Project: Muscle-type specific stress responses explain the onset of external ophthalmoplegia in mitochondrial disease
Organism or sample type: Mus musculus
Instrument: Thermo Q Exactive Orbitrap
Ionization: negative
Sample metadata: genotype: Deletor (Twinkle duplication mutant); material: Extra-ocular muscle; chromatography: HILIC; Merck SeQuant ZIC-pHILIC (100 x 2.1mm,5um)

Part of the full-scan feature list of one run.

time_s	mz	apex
393	89.003	3.7e5
393	379.101	2.3e5
393	185.082	1.5e5
395	59.014	2.9e6
395	60.998	1.5e6
398	143.901	1.3e6
399	335.079	2.9e5
399	59.997	2.3e5
402	154.088	1.4e5
403	157.013	1.9e5
404	60.998	2.0e6
404	60.988	1.5e6
405	61.006	4.4e6
405	156.013	3.1e5
405	171.103	1.9e5
406	145.897	3.0e5
407	129.019	2.3e6
407	264.074	2.9e5
409	136.028	3.9e5
410	61.005	2.6e6
410	155.010	2.9e5
411	144.909	1.7e5
413	217.083	2.7e5
413	116.072	1.7e5
414	103.040	5.1e5
414	154.087	1.4e5
416	189.088	3.4e5
416	435.089	2.0e5
416	73.030	1.7e5
417	193.072	1.0e6
417	100.053	3.7e5
417	62.013	2.5e5
417	171.139	1.7e5
418	201.113	9.8e5
418	195.045	2.5e5
418	236.086	1.7e5
419	357.089	1.2e6
419	192.023	6.3e5
419	178.041	4.2e5
419	130.023	3.6e5
419	379.057	2.1e5
419	91.649	1.1e5
420	60.980	5.2e6
420	103.015	3.1e6
420	59.025	3.0e6
421	61.006	5.0e6
421	235.082	1.4e6
423	60.997	1.3e6
423	134.047	1.8e5
424	182.049	2.8e5
424	193.024	2.3e5
426	59.985	2.7e5
428	61.006	4.8e6
430	129.019	3.4e6
430	60.988	1.6e6
431	383.047	8.6e5
432	86.025	2.0e5
432	73.030	1.7e5
432	213.079	1.7e5
434	60.980	5.4e6
434	143.902	1.6e6
434	187.073	2.2e5
434	59.996	2.1e5
439	317.019	1.7e6
439	143.046	3.2e5
439	115.077	2.9e5
440	146.046	8.6e5
440	119.035	4.5e5
440	80.965	4.0e5
440	129.092	1.9e5
441	125.991	1.6e5
442	61.005	4.8e6
442	60.980	4.6e6
444	60.988	1.6e6
444	126.987	6.8e5
444	126.996	1.8e5
445	171.103	2.4e5
445	91.029	1.2e5
446	122.976	2.0e5
446	99.009	1.2e5
448	169.098	1.9e5
449	61.006	5.8e6
449	102.056	2.4e5
451	60.988	1.4e6
451	264.109	7.6e5
451	189.041	5.8e5
451	204.088	5.5e5
451	75.009	3.1e5
451	226.862	1.5e5
451	289.141	1.4e5
452	61.006	3.8e6
452	160.098	8.0e5
453	61.006	3.6e6
453	202.109	8.6e5
453	158.119	7.7e5
455	61.006	5.4e6
457	89.023	2.6e5
457	171.139	1.8e5
460	62.013	2.5e5
462	470.189	5.6e5
